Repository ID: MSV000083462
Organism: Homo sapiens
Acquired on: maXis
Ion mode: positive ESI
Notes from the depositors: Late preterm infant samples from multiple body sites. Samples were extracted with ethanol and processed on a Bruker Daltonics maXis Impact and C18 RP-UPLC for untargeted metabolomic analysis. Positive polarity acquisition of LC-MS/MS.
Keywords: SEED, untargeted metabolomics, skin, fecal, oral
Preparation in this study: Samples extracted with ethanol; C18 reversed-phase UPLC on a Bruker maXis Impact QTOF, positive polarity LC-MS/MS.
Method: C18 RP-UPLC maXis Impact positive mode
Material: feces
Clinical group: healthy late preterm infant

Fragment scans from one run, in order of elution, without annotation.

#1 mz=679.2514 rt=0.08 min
485.075 / 2; 391.083 / 3; 367.141 / 2; 366.139 / 22; 365.136 / 100; 365.029 / 1;
339.112 / 1; 338.106 / 10; 337.104 / 50

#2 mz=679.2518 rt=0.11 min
485.072 / 1; 392.087 / 1; 391.090 / 2; 373.073 / 1; 367.143 / 2; 366.139 / 22;
365.135 / 100; 339.111 / 1; 338.107 / 10; 337.104 / 52

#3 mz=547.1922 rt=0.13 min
339.111 / 3; 338.108 / 21; 337.104 / 100; 234.081 / 2; 233.078 / 15

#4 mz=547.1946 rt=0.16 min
339.111 / 3; 338.107 / 22; 337.104 / 100; 234.082 / 1; 233.077 / 14

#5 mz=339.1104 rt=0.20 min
339.113 / 6; 337.104 / 100; 253.013 / 6; 215.023 / 8; 163.075 / 58; 151.008 / 5;
149.061 / 17; 105.034 / 88

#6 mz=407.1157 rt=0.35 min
407.115 / 100; 390.114 / 1; 389.103 / 11; 308.990 / 1; 291.075 / 4; 291.038 / 2;
290.980 / 3; 289.076 / 2; 289.047 / 2; 287.072 / 2; 271.010 / 2; 261.039 / 1;
249.043 / 1; 247.065 / 2; 246.040 / 1; 245.064 / 4; 233.075 / 2; 229.070 / 1;
227.053 / 2; 221.048 / 1; 211.012 / 2; 209.021 / 1; 208.971 / 2; 206.035 / 2;
203.055 / 5; 193.001 / 9; 192.065 / 1; 191.055 / 2; 191.022 / 2; 190.964 / 8;
188.025 / 2; 174.991 / 5; 172.953 / 2; 156.982 / 2; 149.061 / 1; 121.068 / 2

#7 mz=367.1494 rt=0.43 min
365.135 / 29; 350.123 / 8; 332.112 / 25; 314.101 / 10; 276.124 / 8; 258.112 / 21;
254.080 / 12; 247.105 / 15; 240.101 / 11; 231.086 / 13; 230.081 / 100; 229.096 / 21;
228.065 / 13; 212.071 / 22; 203.086 / 10; 202.086 / 41; 196.074 / 9; 191.022 / 9;
188.071 / 31; 185.077 / 8; 184.075 / 49; 182.060 / 28; 180.080 / 7; 172.074 / 8;
170.060 / 39; 168.081 / 16; 160.075 / 15; 158.096 / 13; 158.059 / 12; 157.085 / 9;
156.081 / 70; 146.058 / 13; 145.083 / 8; 144.080 / 37; 132.079 / 8; 130.065 / 19

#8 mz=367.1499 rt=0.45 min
365.135 / 27; 350.123 / 17; 332.112 / 30; 314.101 / 11; 258.112 / 25; 254.082 / 10;
247.106 / 11; 231.084 / 15; 230.081 / 100; 229.096 / 22; 228.065 / 12; 224.072 / 9;
212.071 / 33; 203.088 / 13; 202.086 / 41; 200.072 / 9; 188.070 / 34; 185.078 / 9;
184.075 / 67; 183.090 / 9; 183.065 / 11; 182.059 / 42; 172.074 / 10; 170.060 / 43;
168.080 / 21; 160.075 / 26; 158.096 / 17; 158.060 / 11; 157.086 / 11; 156.081 / 80;
146.060 / 15; 145.084 / 9; 144.080 / 57; 132.080 / 13; 130.065 / 27; 129.071 / 9

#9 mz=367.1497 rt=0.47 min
365.136 / 14; 350.124 / 12; 332.112 / 21; 314.104 / 10; 258.111 / 16; 254.080 / 12;
247.108 / 11; 231.084 / 14; 230.081 / 100; 229.096 / 23; 228.064 / 10; 212.070 / 26;
208.076 / 8; 202.086 / 46; 200.070 / 11; 198.093 / 9; 196.075 / 9; 188.070 / 35;
186.090 / 8; 185.078 / 8; 184.075 / 52; 183.065 / 11; 182.059 / 27; 172.075 / 10;
170.060 / 42; 168.081 / 24; 160.075 / 25; 158.096 / 12; 158.060 / 12; 157.086 / 10;
156.081 / 80; 154.066 / 8; 146.060 / 10; 144.081 / 51; 132.081 / 8; 130.066 / 23

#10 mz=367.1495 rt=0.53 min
365.137 / 33; 350.128 / 12; 332.112 / 22; 314.104 / 10; 284.092 / 9; 258.112 / 20;
254.083 / 14; 247.106 / 8; 240.104 / 10; 231.084 / 14; 230.080 / 100; 229.096 / 21;
228.065 / 15; 224.070 / 9; 212.070 / 29; 203.088 / 10; 202.086 / 54; 188.071 / 33;
185.078 / 8; 184.075 / 61; 183.064 / 13; 182.060 / 30; 172.074 / 9; 170.098 / 7;
170.060 / 49; 168.081 / 20; 160.075 / 25; 158.096 / 16; 158.060 / 15; 157.081 / 10;
156.080 / 94; 146.060 / 11; 144.080 / 43; 132.080 / 12; 130.065 / 26; 120.080 / 11

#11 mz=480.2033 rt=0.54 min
338.104 / 2; 337.106 / 10; 305.997 / 5; 287.980 / 4; 285.065 / 2; 233.079 / 3;
167.089 / 8; 167.057 / 2; 166.086 / 89; 149.059 / 8; 131.048 / 5; 121.084 / 12;
120.081 / 100

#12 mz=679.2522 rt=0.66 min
367.146 / 3; 366.138 / 26; 365.136 / 100; 339.112 / 1; 338.108 / 11; 337.104 / 50;
243.097 / 1

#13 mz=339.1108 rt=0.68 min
339.108 / 5; 337.104 / 100; 244.083 / 5; 215.018 / 4; 209.071 / 5; 191.059 / 4;
189.041 / 4; 163.075 / 38; 149.058 / 6; 105.034 / 36

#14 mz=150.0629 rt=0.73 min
110.060 / 7; 107.038 / 2; 106.038 / 8; 105.036 / 100; 96.053 / 3; 95.050 / 36;
77.040 / 27

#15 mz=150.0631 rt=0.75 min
110.060 / 4; 106.039 / 8; 105.035 / 100; 96.055 / 2; 95.050 / 28; 77.040 / 23

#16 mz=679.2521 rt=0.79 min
412.105 / 1; 369.112 / 1; 367.140 / 3; 366.139 / 24; 365.136 / 100; 338.107 / 9;
337.104 / 49; 163.077 / 1

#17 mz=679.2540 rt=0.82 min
412.113 / 2; 369.120 / 1; 367.141 / 4; 366.140 / 19; 366.082 / 1; 365.136 / 100;
365.048 / 1; 339.113 / 2; 338.108 / 10; 337.105 / 51; 243.101 / 1

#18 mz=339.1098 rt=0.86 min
339.105 / 5; 337.105 / 100; 197.009 / 4; 163.075 / 32; 157.084 / 8; 149.062 / 6;
105.034 / 56

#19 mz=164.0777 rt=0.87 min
118.064 / 5; 106.039 / 9; 105.035 / 100; 95.050 / 25; 77.041 / 13

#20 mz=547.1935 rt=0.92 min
407.060 / 1; 389.043 / 1; 365.136 / 3; 339.112 / 3; 338.108 / 20; 337.105 / 100;
234.082 / 3; 233.078 / 15; 188.070 / 1; 149.060 / 2

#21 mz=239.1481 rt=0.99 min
217.074 / 16; 181.053 / 6; 180.090 / 6; 171.086 / 9; 162.087 / 6; 141.022 / 5;
133.087 / 7; 132.083 / 14; 127.052 / 10; 125.097 / 7; 118.049 / 9; 106.037 / 11;
105.034 / 100

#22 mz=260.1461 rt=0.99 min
235.083 / 6; 218.079 / 6; 217.075 / 47; 215.023 / 2; 199.064 / 19; 197.013 / 3;
191.059 / 5; 181.095 / 2; 181.053 / 3; 180.091 / 52; 177.040 / 3; 173.046 / 4;
172.086 / 3; 171.085 / 100; 162.082 / 9; 159.034 / 6; 155.038 / 4; 151.070 / 8;
147.032 / 2; 145.019 / 3; 144.062 / 12; 143.106 / 7; 141.023 / 3; 135.057 / 2;
129.022 / 2; 127.051 / 13; 127.006 / 6; 125.096 / 9; 121.066 / 2; 118.047 / 19;
109.042 / 5; 107.085 / 3; 105.035 / 3; 91.034 / 2; 85.064 / 2; 83.051 / 5

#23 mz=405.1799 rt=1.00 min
341.162 / 3; 323.153 / 2; 264.085 / 5; 263.080 / 40; 263.016 / 1; 246.074 / 6;
245.069 / 72; 240.088 / 2; 236.090 / 5; 235.086 / 36; 227.060 / 8; 219.101 / 2;
219.077 / 2; 218.079 / 10; 217.075 / 100; 200.068 / 6; 199.064 / 29; 191.059 / 2;
181.054 / 7; 167.070 / 1; 163.074 / 2; 159.033 / 2; 155.040 / 2; 149.059 / 3;
147.035 / 1; 143.106 / 2; 105.034 / 3

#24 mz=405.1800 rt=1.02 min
359.170 / 2; 341.165 / 7; 264.079 / 2; 263.080 / 41; 263.046 / 2; 258.106 / 2;
246.072 / 6; 245.070 / 62; 240.092 / 3; 236.089 / 2; 235.085 / 30; 233.076 / 4;
227.057 / 9; 219.077 / 2; 218.076 / 4; 217.074 / 100; 205.040 / 2; 200.067 / 3;
199.064 / 36; 199.031 / 3; 191.023 / 2; 181.055 / 6; 177.043 / 2; 163.074 / 5;
150.062 / 2; 149.061 / 4; 145.017 / 2; 143.107 / 3; 125.096 / 2; 105.034 / 3

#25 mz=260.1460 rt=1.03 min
235.084 / 13; 221.069 / 6; 218.074 / 7; 217.075 / 59; 215.023 / 7; 199.064 / 23;
197.015 / 8; 191.059 / 8; 181.052 / 6; 180.090 / 62; 177.042 / 7; 173.084 / 5;
173.048 / 12; 171.086 / 100; 162.081 / 13; 159.035 / 6; 155.040 / 5; 151.066 / 7;
150.061 / 4; 147.032 / 5; 145.017 / 8; 144.063 / 10; 143.108 / 11; 141.018 / 4;
135.060 / 7; 127.051 / 20; 127.006 / 4; 126.987 / 4; 125.096 / 13; 121.067 / 4;
118.047 / 21; 109.043 / 8; 107.082 / 5; 105.033 / 6; 71.050 / 5

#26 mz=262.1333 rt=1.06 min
262.135 / 100; 235.084 / 20; 217.076 / 80; 215.022 / 20; 199.066 / 14; 197.010 / 19;
180.089 / 18; 171.086 / 95; 162.086 / 16; 155.035 / 14; 151.070 / 15; 145.017 / 16;
143.108 / 25; 127.041 / 16; 125.093 / 28; 105.034 / 39

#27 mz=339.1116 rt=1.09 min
337.104 / 100; 285.066 / 11; 267.063 / 5; 257.088 / 6; 248.085 / 5; 225.113 / 5;
217.078 / 13; 215.023 / 18; 197.015 / 11; 183.099 / 54; 181.083 / 42; 179.001 / 5;
163.076 / 43; 149.060 / 8; 143.106 / 7; 121.065 / 5; 105.034 / 59

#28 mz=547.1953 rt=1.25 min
407.059 / 1; 339.111 / 3; 338.107 / 23; 337.105 / 100; 337.045 / 2; 247.049 / 1;
234.082 / 2; 233.079 / 14; 149.059 / 1

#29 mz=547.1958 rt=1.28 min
339.109 / 2; 338.109 / 24; 337.105 / 100; 234.083 / 2; 233.079 / 14

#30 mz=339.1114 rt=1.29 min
339.113 / 5; 337.105 / 100; 217.075 / 3; 197.013 / 5; 183.101 / 5; 181.081 / 3;
179.004 / 3; 163.076 / 24; 149.056 / 4; 105.035 / 41
